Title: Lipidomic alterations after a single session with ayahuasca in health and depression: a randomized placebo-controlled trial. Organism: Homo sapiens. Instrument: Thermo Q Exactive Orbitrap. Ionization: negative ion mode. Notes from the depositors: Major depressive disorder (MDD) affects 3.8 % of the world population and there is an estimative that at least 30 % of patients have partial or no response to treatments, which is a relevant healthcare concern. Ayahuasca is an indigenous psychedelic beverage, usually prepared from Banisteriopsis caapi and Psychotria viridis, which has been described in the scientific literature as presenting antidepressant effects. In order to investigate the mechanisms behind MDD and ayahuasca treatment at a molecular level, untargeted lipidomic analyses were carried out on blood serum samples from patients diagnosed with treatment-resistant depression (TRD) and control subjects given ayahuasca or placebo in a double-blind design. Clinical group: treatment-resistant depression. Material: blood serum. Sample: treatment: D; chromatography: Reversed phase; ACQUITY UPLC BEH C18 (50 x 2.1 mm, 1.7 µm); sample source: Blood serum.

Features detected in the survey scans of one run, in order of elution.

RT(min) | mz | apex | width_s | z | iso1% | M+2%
1.44 | 374.9198 | 9.4e4 | 24 | - | - | -
1.44 | 147.0142 | 6.1e4 | 6 | - | - | -
1.46 | 172.9499 | 9.3e4 | 7 | - | - | -
1.46 | 249.1495 | 7.6e4 | 17 | - | - | -
1.46 | 434.8865 | 7.0e4 | 12 | - | - | -
1.46 | 374.9488 | 6.4e4 | 17 | - | - | -
1.46 | 371.1701 | 6.2e4 | 7 | - | - | -
1.47 | 146.9599 | 1.5e5 | 50 | - | - | -
1.47 | 403.1969 | 5.6e4 | 10 | - | - | -
1.50 | 125.9000 | 8.2e4 | 13 | - | - | -
1.52 | 111.0200 | 6.5e4 | 74 | - | - | -
1.52 | 154.9951 | 6.0e4 | 5 | - | - | -
1.53 | 141.0111 | 3.5e5 | 15 | - | - | -
1.53 | 448.1740 | 1.8e5 | 4 | - | - | -
1.55 | 421.1552 | 1.1e5 | 4 | - | - | -
1.55 | 445.1994 | 9.7e4 | 4 | - | - | -
1.55 | 343.1761 | 6.1e4 | 89 | - | - | -
1.55 | 572.8295 | 5.8e4 | 16 | - | - | -
1.56 | 131.0614 | 6.8e4 | 98 | - | - | -
1.57 | 283.1915 | 8.3e4 | 50 | - | - | -
1.57 | 139.0071 | 7.8e4 | 12 | - | - | -
1.57 | 301.1656 | 7.4e4 | 39 | - | - | -
1.57 | 128.0046 | 6.5e4 | 42 | - | - | -
1.57 | 147.9701 | 6.1e4 | 18 | - | - | -
1.58 | 233.1032 | 7.3e4 | 7 | - | - | -
1.58 | 416.8838 | 6.8e4 | 10 | - | - | -
1.58 | 516.8091 | 5.8e4 | 13 | - | - | -
1.61 | 144.0277 | 1.4e5 | 10 | - | - | -
1.61 | 301.1293 | 7.1e4 | 16 | - | - | -
1.61 | 387.2024 | 7.1e4 | 98 | - | - | -
1.61 | 225.1495 | 6.0e4 | 24 | - | - | -
1.62 | 172.9654 | 9.7e4 | 36 | - | - | -
1.62 | 329.1605 | 7.1e4 | 112 | - | - | -
1.63 | 165.0408 | 7.9e4 | 54 | - | - | -
1.65 | 172.9503 | 9.5e4 | 40 | - | - | -
1.65 | 197.1183 | 6.8e4 | 60 | - | - | -
1.66 | 146.9604 | 1.4e5 | 34 | - | - | -
1.68 | 140.9733 | 1.3e5 | 13 | - | - | -
1.70 | 245.1030 | 6.5e4 | 11 | - | - | -
1.70 | 167.0713 | 5.7e4 | 13 | - | - | -
1.70 | 127.8973 | 5.7e4 | 25 | - | - | -
1.73 | 275.9713 | 7.1e4 | 14 | - | - | -
1.75 | 467.3124 | 1.8e5 | 11 | - | - | -
1.75 | 489.2478 | 7.4e4 | 10 | - | - | -
1.75 | 174.9468 | 5.8e4 | 13 | - | - | -
1.75 | 137.0608 | 5.6e4 | 6 | - | - | -
1.76 | 147.0132 | 6.1e4 | 22 | - | - | -
1.76 | 431.2284 | 5.8e4 | 10 | - | - | -
1.79 | 287.0446 | 6.5e4 | 33 | - | - | -
1.81 | 146.9738 | 5.9e4 | 9 | - | - | -
1.81 | 547.8632 | 5.7e4 | 7 | - | - | -
1.82 | 628.7456 | 6.6e4 | 16 | - | - | -
1.82 | 352.8569 | 5.8e4 | 21 | - | - | -
1.82 | 474.9080 | 5.8e4 | 18 | - | - | -
1.83 | 125.9001 | 9.1e4 | 34 | - | - | -
1.85 | 275.9713 | 7.1e4 | 19 | - | - | -
1.85 | 382.9413 | 6.9e4 | 27 | - | - | -
1.85 | 301.1658 | 6.0e4 | 13 | - | - | -
1.86 | 192.9585 | 6.1e4 | 50 | - | - | -
1.88 | 375.1660 | 7.5e4 | 22 | - | - | -
1.88 | 394.9027 | 6.0e4 | 22 | - | - | -
1.89 | 172.9510 | 8.6e4 | 27 | - | - | -
1.89 | 452.0723 | 7.3e4 | 14 | - | - | -
1.89 | 382.9151 | 6.2e4 | 10 | - | - | -
1.91 | 148.9701 | 2.8e5 | 428 | - | - | -
1.91 | 357.1918 | 6.7e4 | 6 | - | - | -
1.91 | 169.9359 | 6.0e4 | 28 | - | - | -
1.92 | 140.9717 | 1.6e5 | 26 | - | - | -
1.92 | 144.0277 | 1.4e5 | 41 | - | - | -
1.92 | 456.8431 | 7.2e4 | 33 | - | - | -
1.92 | 146.9182 | 7.0e4 | 60 | - | - | -
1.92 | 331.1762 | 6.4e4 | 23 | - | - | -
1.92 | 410.1621 | 6.1e4 | 44 | - | - | -
1.92 | 216.0087 | 5.7e4 | 4 | - | - | -
1.92 | 187.0612 | 5.6e4 | 8 | - | - | -
1.93 | 141.0111 | 3.2e5 | 52 | - | - | -
1.93 | 146.9600 | 1.4e5 | 50 | - | - | -
1.93 | 141.0245 | 1.3e5 | 33 | - | - | -
1.93 | 197.0819 | 5.6e4 | 7 | - | - | -
1.94 | 154.9950 | 5.7e4 | 10 | - | - | -
1.96 | 283.1914 | 6.4e4 | 21 | - | - | -
1.96 | 245.1029 | 6.3e4 | 38 | - | - | -
1.96 | 146.9741 | 6.1e4 | 6 | - | - | -
1.97 | 147.0131 | 6.1e4 | 62 | - | - | -
1.97 | 155.0083 | 6.1e4 | 4 | - | - | -
1.97 | 202.0262 | 5.7e4 | 10 | - | - | -
1.99 | 436.8581 | 8.5e4 | 72 | - | - | -
2.01 | 140.9730 | 1.5e5 | 22 | - | - | -
2.01 | 141.0625 | 1.4e5 | 16 | - | - | -
2.01 | 331.1398 | 9.1e4 | 60 | - | - | -
2.01 | 131.0349 | 7.4e4 | 16 | - | - | -
2.02 | 389.1816 | 6.0e4 | 30 | - | - | -
2.02 | 255.1602 | 5.8e4 | 12 | - | - | -
2.03 | 301.1292 | 6.7e4 | 18 | - | - | -
2.06 | 470.2796 | 9.2e4 | 33 | - | - | -
2.06 | 127.0765 | 7.2e4 | 42 | - | - | -
2.06 | 147.9701 | 6.9e4 | 33 | - | - | -
2.06 | 452.2942 | 6.3e4 | 23 | - | - | -
2.07 | 181.0094 | 7.2e4 | 29 | - | - | -
2.08 | 113.0244 | 7.3e4 | 47 | - | - | -
